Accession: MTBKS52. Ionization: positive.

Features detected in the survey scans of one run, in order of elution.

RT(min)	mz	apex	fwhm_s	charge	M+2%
6.22	128.958	3.7e1	5	-	-
6.22	110.020	3.5e1	7	-	-
6.25	113.965	2.9e1	4	-	-
6.26	158.013	3.2e1	7	-	-
6.27	434.264	8.7e1	3	-	-
6.27	254.087	4.9e1	4	-	-
6.27	197.166	3.5e1	3	-	-
6.28	482.299	9.5e1	5	-	-
6.29	711.209	1.9e1	5	-	-
6.30	983.113	8.3e0	3	-	-
6.30	527.137	7.1e0	3	-	-
6.33	112.018	5.2e1	9	-	-
6.33	684.390	1.8e1	3	-	-
6.35	481.320	9.4e1	4	-	-
6.35	113.969	3.3e1	5	-	-
6.37	186.961	7.8e1	7	-	-
6.40	559.195	7.9e1	5	-	-
6.40	177.062	5.2e1	4	-	-
6.41	807.701	3.2e1	4	-	-
6.41	282.238	1.2e1	3	-	-
6.42	1582.428	3.3e1	2	-	-
6.43	807.220	7.3e1	4	-	-
6.43	821.195	2.0e1	3	-	-
6.45	155.004	1.8e1	6	-	-
6.46	112.018	4.5e1	3	-	-
6.46	171.998	3.0e1	8	-	-
6.46	149.135	1.0e1	4	-	-
6.47	201.013	1.5e1	5	-	-
6.48	419.100	8.0e1	5	-	-
6.48	110.023	3.2e1	10	-	-
6.49	113.964	2.8e1	3	-	-
6.50	113.014	1.3e1	5	-	-
6.50	114.971	1.1e1	6	-	-
6.52	130.972	9.8e1	12	-	-
6.53	186.961	7.3e1	5	-	-
6.53	128.952	2.7e1	4	-	-
6.55	275.906	7.6e0	5	-	-
6.56	113.970	3.5e1	4	-	-
6.56	183.004	1.3e1	5	-	-
6.60	130.012	1.8e1	6	-	-
6.61	141.966	6.0e1	8	-	-
6.61	102.099	5.8e0	4	-	-
6.65	186.965	8.8e1	6	-	-
6.66	147.970	8.4e0	2	-	-
6.68	102.509	7.5e0	3	-	-
6.69	110.020	4.2e1	6	-	-
6.69	128.950	3.6e1	7	-	-
6.69	201.010	1.5e1	10	-	-
6.69	761.265	8.1e0	5	-	-
6.71	112.019	6.1e1	13	-	-
6.72	100.512	1.7e1	3	-	-
6.74	258.886	1.4e1	3	-	-
6.74	111.982	1.3e1	5	-	-
6.74	102.095	7.1e0	3	-	-
6.75	803.247	2.1e1	7	-	-
6.77	165.979	1.2e1	4	-	-
6.77	141.965	6.9e1	3	-	-
6.77	130.014	1.6e1	4	-	-
6.77	853.326	4.1e0	6	-	-
6.77	445.253	3.2e0	5	-	-
6.78	171.998	3.2e1	4	-	-
6.78	143.051	7.1e0	3	-	-
6.79	110.018	3.9e1	4	-	-
6.79	101.041	7.1e0	9	-	-
6.80	113.968	4.5e1	15	-	-
6.80	169.975	1.8e1	5	-	-
6.80	139.985	1.0e1	5	-	-
6.80	113.018	8.5e0	3	-	-
6.81	877.242	1.5e1	6	-	-
6.82	130.971	1.1e2	22	-	-
6.82	111.531	1.5e1	5	-	-
6.82	126.970	8.1e0	10	-	-
6.86	110.021	3.9e1	8	-	-
6.86	154.982	1.3e1	6	-	-
6.89	186.964	9.3e1	10	-	-
6.90	147.963	1.0e1	3	-	-
6.92	111.519	2.3e1	3	-	-
6.93	272.210	1.8e1	3	-	-
6.93	130.015	1.7e1	8	-	-
6.93	112.018	6.0e1	19	-	-
6.93	139.013	7.0e0	3	-	-
6.94	100.513	2.0e1	12	-	-
6.95	182.990	3.2e1	6	-	-
6.96	111.981	1.2e1	6	-	-
6.96	115.961	5.9e0	4	-	-
6.97	113.961	2.7e1	4	-	-
6.97	810.314	7.1e0	3	-	-
6.98	791.315	9.1e0	5	-	-
6.99	149.952	1.7e1	4	-	-
6.99	143.042	7.1e0	4	-	-
7.02	128.960	4.5e1	5	-	-
7.02	600.297	4.1e1	3	-	-
7.02	112.967	8.1e0	5	-	-
7.04	113.971	4.4e1	8	-	-
7.04	601.343	2.6e1	4	-	-
7.04	111.982	1.3e1	3	-	-
7.06	179.137	2.7e1	3	-	-
7.08	839.266	2.8e1	4	-	-
7.09	128.956	4.0e1	5	-	-
7.10	139.991	1.5e1	5	-	-
7.11	527.156	7.3e1	5	-	-
7.13	236.949	2.2e1	5	-	-
7.15	113.969	4.1e1	4	-	-
7.15	155.022	9.8e0	5	-	-
7.15	110.023	4.4e1	6	-	-
7.16	159.969	2.1e1	4	-	-
7.18	113.018	1.2e1	3	-	-
7.19	111.518	1.8e1	8	-	-
7.19	172.978	1.3e1	3	-	-
7.19	115.969	8.2e0	5	-	-
7.20	158.006	3.2e1	3	-	-
7.21	128.953	3.8e1	3	-	-
7.21	169.987	2.2e1	3	-	-
7.22	258.884	1.6e1	11	-	-
7.22	102.034	1.3e1	5	-	-
7.23	148.965	4.6e0	4	-	-
7.25	186.966	9.4e1	5	-	-
7.26	149.961	1.9e1	4	-	-
7.29	130.972	1.1e2	65	-	-
7.29	258.891	1.6e1	6	-	-
7.29	112.966	1.2e1	6	-	-
7.30	186.962	1.1e2	4	-	-
7.30	141.963	5.4e1	25	-	-
7.30	100.510	2.5e1	23	-	-
7.31	111.525	1.8e1	4	-	-
7.31	171.986	1.7e1	4	-	-
7.33	128.955	4.1e1	4	-	-
7.33	169.983	1.9e1	3	-	-
7.35	154.997	2.8e1	4	-	-
7.35	172.985	2.0e1	5	-	-
7.35	130.005	1.5e1	6	-	-
7.37	102.028	2.3e1	8	-	-
7.38	149.955	1.2e1	5	-	-
7.39	113.969	4.2e1	17	-	-
7.39	226.187	1.5e1	3	-	-
7.41	109.031	1.3e1	3	-	-
7.41	474.117	9.1e0	4	-	-
7.43	182.991	2.6e1	6	-	-
7.44	199.981	1.1e1	4	-	-
7.46	110.019	4.5e1	4	-	-
7.47	111.518	1.7e1	6	-	-
7.47	113.015	1.2e1	4	-	-
7.48	112.021	6.2e1	4	-	-
7.48	185.993	8.4e0	4	-	-
7.49	112.518	1.0e1	2	-	-
7.50	171.998	2.8e1	3	-	-
7.50	223.985	1.0e1	3	-	-
7.51	114.969	9.1e0	5	-	-
7.53	143.040	4.8e0	4	-	-
7.54	323.086	7.0e1	5	-	-
7.57	128.961	4.2e1	5	-	-
7.58	130.021	1.7e1	4	-	-
7.58	100.014	6.1e0	7	-	-
7.59	186.964	9.9e1	16	-	-
7.59	113.965	3.3e1	2	-	-
7.59	159.968	2.3e1	5	-	-
7.59	111.526	2.2e1	3	-	-
7.59	154.975	1.4e1	6	-	-
7.59	141.013	1.0e1	5	-	-
7.59	283.247	1.0e1	4	-	-
7.60	481.319	7.4e1	4	-	-
7.60	557.166	1.8e1	3	-	-
7.61	593.266	3.4e1	6	-	-
7.63	112.021	5.1e1	4	-	-
7.63	463.281	6.1e0	3	-	-
7.66	600.288	1.3e1	5	-	-
7.67	111.984	1.5e1	4	-	-
7.68	180.152	1.1e2	7	-	-
7.69	105.070	1.3e1	4	-	-
7.69	101.066	1.1e1	6	-	-
7.70	485.243	1.0e2	5	-	-
7.70	215.167	4.5e1	5	-	-
7.70	454.265	2.0e1	3	-	-
7.70	504.214	2.3e1	4	-	-
7.70	540.156	1.0e1	3	-	-
7.71	119.092	2.8e1	3	-	-
7.72	133.100	2.7e1	5	-	-
7.73	238.066	1.2e2	4	-	-
7.74	186.960	6.3e1	4	-	-
7.77	111.517	1.4e1	5	-	-
7.77	102.012	8.1e0	7	-	-
7.78	172.000	3.5e1	9	-	-
7.78	182.983	3.2e1	4	-	-
7.79	112.020	7.0e1	12	-	-
7.80	156.977	3.0e1	3	-	-
7.81	128.959	3.3e1	8	-	-
7.81	236.931	1.2e1	5	-	-
7.83	143.970	2.1e1	6	-	-
7.83	100.513	1.9e1	9	-	-
7.83	199.988	1.6e1	3	-	-
7.83	115.964	9.1e0	5	-	-
7.84	130.007	1.6e1	4	-	-
7.84	102.103	5.1e0	5	-	-
7.85	112.518	1.1e1	5	-	-
7.86	186.965	1.1e2	5	-	-
7.86	100.020	7.3e0	5	-	-
7.87	113.966	3.9e1	6	-	-
7.87	223.985	9.3e0	6	-	-
7.88	110.021	5.6e1	13	-	-
7.88	141.008	9.1e0	5	-	-
